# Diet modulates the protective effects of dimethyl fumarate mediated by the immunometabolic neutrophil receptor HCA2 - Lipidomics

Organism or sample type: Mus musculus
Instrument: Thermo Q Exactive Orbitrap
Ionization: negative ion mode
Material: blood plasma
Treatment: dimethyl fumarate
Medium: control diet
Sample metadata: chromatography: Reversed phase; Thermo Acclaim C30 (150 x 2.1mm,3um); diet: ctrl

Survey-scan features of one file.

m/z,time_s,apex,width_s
1468.5014,719,3.9e4,17
1466.8772,721,6.9e5,13
836.5811,721,1.8e5,29
916.6465,721,1.1e5,15
1534.8639,721,8.5e4,10
1680.2229,721,7.8e4,10
1748.2102,721,6.3e4,13
1816.2007,721,5.7e4,10
1082.5229,721,5.5e4,19
1150.5124,721,4.1e4,10
1953.1645,721,4.0e4,11
1726.1960,721,3.8e4,11
782.5707,721,3.4e4,13
858.5859,725,4.1e5,15
752.5630,725,4.0e5,15
1004.5866,725,4.0e5,17
926.5729,725,3.8e5,20
808.5874,725,3.6e5,17
1072.5746,725,3.0e5,17
994.5579,725,2.8e5,20
1140.5633,725,1.9e5,14
815.6327,725,1.8e5,15
1130.5301,725,1.5e5,17
1198.5186,725,9.4e4,17
674.5157,725,7.8e4,13
1333.5271,725,7.5e4,26
820.5521,725,5.8e4,10
1886.1824,725,5.3e4,10
1104.5228,725,4.2e4,13
912.6382,725,3.6e4,14
1062.5458,727,1.9e5,20
1208.5494,727,1.2e5,14
871.6596,727,8.3e4,12
1276.5415,727,7.9e4,12
1266.5027,727,7.2e4,15
1238.5189,727,6.8e4,23
786.6141,727,6.5e4,12
1334.4934,727,5.3e4,15
1278.5499,727,5.1e4,17
1344.5309,727,4.6e4,12
394.8915,727,4.5e4,20
740.6085,727,4.4e4,12
938.5442,727,4.4e4,15
1306.5071,727,3.9e4,23
1006.5330,727,3.8e4,17
984.5323,727,3.7e4,9
792.5588,729,2.0e5,12
772.6345,729,9.2e4,12
885.6038,729,5.1e4,17
895.6294,729,4.8e4,12
656.8884,729,4.6e4,12
1074.5189,729,3.7e4,9
316.9483,729,3.6e4,14
534.9274,729,3.5e4,10
889.5851,732,1.8e5,23
730.5434,732,6.8e4,12
452.9241,732,3.5e4,10
700.5318,733,6.7e5,17
1048.5148,733,4.6e5,13
1116.5018,733,3.0e5,13
1184.4888,733,2.0e5,10
768.5207,733,1.3e5,14
836.5455,733,1.3e5,12
1252.4742,733,1.1e5,10
970.4986,733,9.2e4,10
1320.4565,733,8.0e4,10
902.5100,733,7.8e4,10
588.9001,733,7.6e4,20
520.9118,733,7.5e4,23
929.5313,733,7.2e4,10
952.5874,733,6.2e4,12
836.5108,733,5.6e4,10
997.5157,733,5.5e4,10
884.6009,733,5.0e4,12
904.4971,733,4.5e4,10
957.5742,733,4.0e4,10
738.5111,736,2.0e5,13
834.5233,736,1.2e5,10
854.5565,736,1.2e5,10
861.5418,736,1.0e5,13
990.4833,736,9.0e4,10
934.6182,736,6.3e4,24
866.6314,739,4.3e5,27
956.6783,739,1.4e5,13
922.4944,739,1.3e5,16
832.4472,739,8.4e4,10
498.7855,739,7.7e4,20
512.8012,739,4.8e4,20
814.5999,742,5.7e5,18
726.5470,742,2.3e5,20
1522.9005,742,2.0e5,15
704.5136,742,1.2e5,8
990.5383,742,8.1e4,21
1126.5155,742,7.1e4,20
1549.3815,745,6.4e5,12
954.5099,745,5.9e5,15
1514.8857,745,5.2e5,9
908.6029,745,4.7e5,20
2280.4936,745,4.2e5,15
293.1761,745,4.2e5,44
896.4770,745,4.0e5,12
870.6698,745,3.9e5,12
780.5946,745,3.6e5,20
834.5713,745,3.0e5,15
835.5251,745,2.8e5,12
824.6644,745,2.6e5,12
1617.3680,745,2.4e5,9
1582.8762,745,2.0e5,12
1550.1528,745,1.9e5,9
2348.4779,745,1.8e5,15
764.5280,745,1.6e5,12
982.6930,745,1.6e5,12
964.4661,745,1.6e5,12
1916.1860,745,1.6e5,14
808.5068,745,1.5e5,15
838.6439,745,1.4e5,12
1162.7561,745,1.4e5,9
370.2250,745,1.4e5,15
1618.1443,745,1.3e5,15
862.5603,745,1.2e5,12
311.1692,745,1.2e5,20
339.2004,745,1.2e5,18
1534.8025,745,1.2e5,17
1399.8727,745,1.2e5,12
370.4756,745,1.2e5,12
1950.1855,745,1.1e5,9
2416.4613,745,1.0e5,15
2276.4962,745,9.7e4,15
1644.2230,745,9.6e4,12
898.9220,745,9.5e4,17
315.0421,745,8.8e4,36
1032.4522,745,8.5e4,15
1480.6420,745,8.3e4,12
870.5526,745,8.1e4,31
1686.1356,745,8.0e4,15
1630.8829,745,7.6e4,15
876.4945,745,7.4e4,15
861.5996,745,7.1e4,23
888.6337,745,7.0e4,15
1058.5268,745,7.0e4,17
1712.2119,745,6.6e4,12
353.2009,745,6.6e4,15
2345.4877,745,6.4e4,15
265.1482,745,6.0e4,12
1533.8008,745,5.7e4,12
970.5538,745,5.7e4,20
397.2271,745,5.5e4,12
1633.8502,745,5.5e4,14
854.6314,745,4.9e4,15
944.4802,745,4.7e4,15
344.9987,745,4.6e4,34
950.6140,748,4.4e5,17
780.5575,748,3.8e5,14
1022.4980,748,3.0e5,20
1684.8550,748,2.8e5,17
976.5903,748,2.3e5,23
822.6045,748,2.1e5,17
848.5841,748,1.6e5,11
1090.4837,748,1.5e5,17
1562.8978,748,1.5e5,15
1044.5766,748,1.4e5,23
378.1541,748,1.2e5,37
1650.8589,748,7.8e4,12
932.9157,748,7.7e4,17
1752.8446,748,7.1e4,17
877.5871,748,6.7e4,31
1299.2277,748,6.7e4,12
966.9123,748,6.5e4,17
903.5136,748,6.0e4,20
1848.1842,748,5.9e4,22
2294.4982,748,5.9e4,11
1038.5419,748,5.9e4,20
311.2022,748,5.4e4,28
1780.1978,748,4.8e4,14
904.5709,748,4.7e4,17
1606.8429,748,4.2e4,19
1464.8991,751,5.1e5,11
1048.5734,751,4.5e5,23
1116.5603,751,2.9e5,23
1018.6032,751,2.2e5,20
1184.5487,751,1.7e5,23
1086.5903,751,1.1e5,19
1112.5634,751,8.0e4,24
1154.5767,751,7.9e4,17
1158.4713,751,7.5e4,17
902.5655,751,6.1e4,23
1194.5043,751,5.0e4,20
702.5471,754,1.6e5,29
725.5609,754,1.1e5,9
1252.5354,754,1.0e5,29
1320.5256,754,7.3e4,20
1033.6103,756,2.1e5,16
1467.8954,756,9.9e4,12
822.5701,756,9.6e4,13
1169.5856,756,7.6e4,13
769.6251,759,6.4e5,16
892.6468,759,4.2e5,16
965.6226,759,3.9e5,16
810.6052,759,3.0e5,28
1277.8123,759,2.5e5,13
501.4328,759,2.4e5,10
1101.5974,759,1.6e5,13
1496.8848,759,1.1e5,13
1604.8698,759,9.0e4,10
873.6727,759,6.3e4,22
744.5576,759,3.9e4,13
946.5824,759,3.8e4,10
906.6262,761,6.5e5,16
1455.3795,761,5.3e5,11
878.6026,761,3.0e5,13
1489.3736,761,3.0e5,11
1523.3658,761,3.0e5,11
610.5433,761,2.9e5,11
1658.8409,761,2.9e5,11
714.5112,761,2.2e5,13
564.5374,761,1.9e5,11
1536.8806,761,1.5e5,13
1556.8552,761,1.4e5,11
1373.8539,761,1.1e5,10
363.7214,761,6.9e4,11
871.6206,764,5.2e5,24
1010.5558,764,5.2e5,17
908.6401,764,4.1e5,17
1078.5448,764,3.2e5,12
939.6053,764,2.7e5,14
1146.5321,764,2.1e5,14
2217.4655,764,2.0e5,12
1007.5961,764,1.8e5,14
1214.5207,764,1.1e5,9
820.6114,764,1.1e5,20
1075.5813,764,9.4e4,11
1438.8818,767,3.0e5,13
756.5927,767,3.0e5,18
884.5993,767,2.4e5,17
862.5192,767,2.1e5,12
1584.9365,767,2.0e5,15
2242.4736,767,1.8e5,14
952.5902,767,1.4e5,17
1798.1609,767,1.1e5,13
2311.4623,767,1.1e5,14
1592.2430,767,9.4e4,15
794.5339,770,7.1e5,15
1594.1986,770,4.1e5,15
888.5353,770,3.7e5,15
756.5562,770,3.5e5,15
956.5241,770,2.5e5,12
1662.1858,770,2.5e5,18
1514.1518,770,2.0e5,15
1730.1743,770,1.9e5,15
1516.1615,770,1.4e5,12
1024.5114,770,1.1e5,9
1027.5482,770,7.6e4,35
1540.1679,773,4.1e5,11
876.6345,773,4.1e5,21
832.5268,773,3.4e5,21
978.5409,773,3.1e5,19
832.5440,773,2.7e5,19
794.5718,773,2.5e5,18
1617.2533,773,2.3e5,15
1046.5269,773,2.2e5,28
1608.1520,773,2.0e5,11
1486.9027,773,2.0e5,11
958.5583,773,1.7e5,30
1114.5127,773,1.6e5,27
1677.1431,773,1.6e5,11
1050.5895,773,1.5e5,36
1632.2155,773,1.4e5,15
1685.2397,773,1.3e5,11
1960.1436,773,1.2e5,28
1753.2260,773,1.1e5,21
1604.2206,773,1.1e5,19
1746.1505,773,9.7e4,15
985.5733,773,9.1e4,29
944.6204,773,9.1e4,24
812.5822,773,8.7e4,12
992.5573,773,8.2e4,18
1905.1735,773,8.1e4,30
1659.2301,773,7.5e4,15
1012.6109,773,7.0e4,29
2028.1308,773,6.4e4,21
1756.1900,776,6.9e5,19
869.6771,776,4.4e5,16
822.5829,776,4.2e5,21
1824.1748,776,4.0e5,19
847.6264,776,4.0e5,19
1237.8169,776,2.6e5,13
2522.9092,776,2.4e5,13
849.5951,776,2.3e5,22
890.5699,776,2.1e5,24
1001.5911,776,2.0e5,21
2430.8665,776,1.9e5,12
2498.8455,776,1.9e5,12
2544.7799,776,1.8e5,12
2634.8221,776,1.8e5,13
2408.8090,776,1.6e5,12
855.7299,776,1.6e5,13
2475.7973,776,1.5e5,12
1701.2146,776,1.4e5,16
2501.8559,776,1.3e5,12
917.5868,776,1.2e5,21
796.5846,776,1.1e5,12
1565.2258,776,1.1e5,11
773.5335,776,1.0e5,18
2611.7755,776,1.0e5,12
362.1672,776,1.0e5,53
855.7713,776,9.3e4,16
962.5694,776,9.2e4,18
1796.2228,776,9.1e4,19
840.5743,776,8.8e4,21
1769.2020,776,8.3e4,25
894.6246,776,8.3e4,24
1774.1888,776,7.1e4,12
1166.5281,776,6.6e4,29
1039.6508,776,6.6e4,30
1847.2298,779,5.5e5,18
1734.3098,779,5.1e5,13
870.6235,779,4.7e5,18
836.5819,779,3.8e5,18
1915.2152,779,3.7e5,18
1802.2985,779,3.5e5,16
899.6877,779,3.3e5,16
914.6146,779,3.2e5,21
788.5618,779,3.1e5,13
937.6630,779,2.8e5,18
1870.2852,779,2.4e5,10
2590.8900,779,2.3e5,13
886.5990,779,2.3e5,16
1892.1595,779,2.2e5,21
872.6527,779,1.9e5,16
2566.8372,779,1.8e5,13
2658.8834,779,1.6e5,10
981.6058,779,1.6e5,24
2726.8651,779,1.5e5,13
1939.2795,779,1.4e5,13
2702.8097,779,1.4e5,12
2771.8025,779,1.3e5,16
846.5656,779,1.2e5,25
940.6368,779,1.2e5,21
2680.7601,779,1.1e5,12
1008.6262,779,1.1e5,18
1030.5564,779,1.1e5,18
967.6735,779,1.0e5,16
1098.5425,779,9.6e4,27
1035.6613,779,9.2e4,13
1839.1978,779,8.9e4,21
1725.2770,779,8.9e4,13
2839.7777,779,8.5e4,16
1793.2629,779,8.3e4,13
1861.2452,779,7.8e4,16
1104.5583,783,7.1e5,30
1195.5990,783,4.0e5,18
1983.2020,783,2.2e5,18
913.6213,783,2.1e5,21
982.6008,783,2.1e5,24
1005.6528,783,1.5e5,21
1118.5758,783,1.5e5,36
1069.5780,783,1.3e5,18
1026.5440,783,1.3e5,33
1073.6361,783,1.3e5,21
1049.5920,783,1.2e5,15
2051.1920,783,1.2e5,16
861.6726,783,1.1e5,15
1051.5895,783,1.0e5,24
1080.5987,783,1.0e5,24
1141.6271,783,9.6e4,21
959.5561,783,9.2e4,33
1028.5456,783,8.0e4,33
2029.1439,783,7.8e4,16
1172.5455,786,4.5e5,33
1240.5322,786,2.7e5,21
1263.5849,786,2.2e5,18
1308.5200,786,1.4e5,36
1331.5733,786,1.3e5,21
1376.5083,786,1.2e5,26
1186.5657,786,1.1e5,35
1182.5007,786,1.0e5,29
1094.5275,786,9.9e4,36
786.6030,786,9.8e4,21
1053.5593,786,9.1e4,36
1137.5697,786,9.0e4,21
1162.5143,786,8.3e4,33
1076.6086,786,7.0e4,29
1209.6148,786,6.2e4,14
1185.5701,786,6.1e4,11
1255.5555,786,6.0e4,17
826.6445,789,5.4e5,14
780.6381,789,3.1e5,11
1444.4981,789,4.6e4,26
1467.5479,789,3.9e4,14
1390.5302,789,3.9e4,24
1211.8029,792,3.0e5,14
928.5712,792,2.3e5,14
1165.7964,792,2.0e5,14
718.5413,792,1.8e5,11
1548.8788,792,1.4e5,14
996.5581,792,1.0e5,14
709.5549,792,9.8e4,11
1715.2263,792,5.9e4,11
829.5832,792,4.7e4,24
1782.2088,792,4.7e4,11
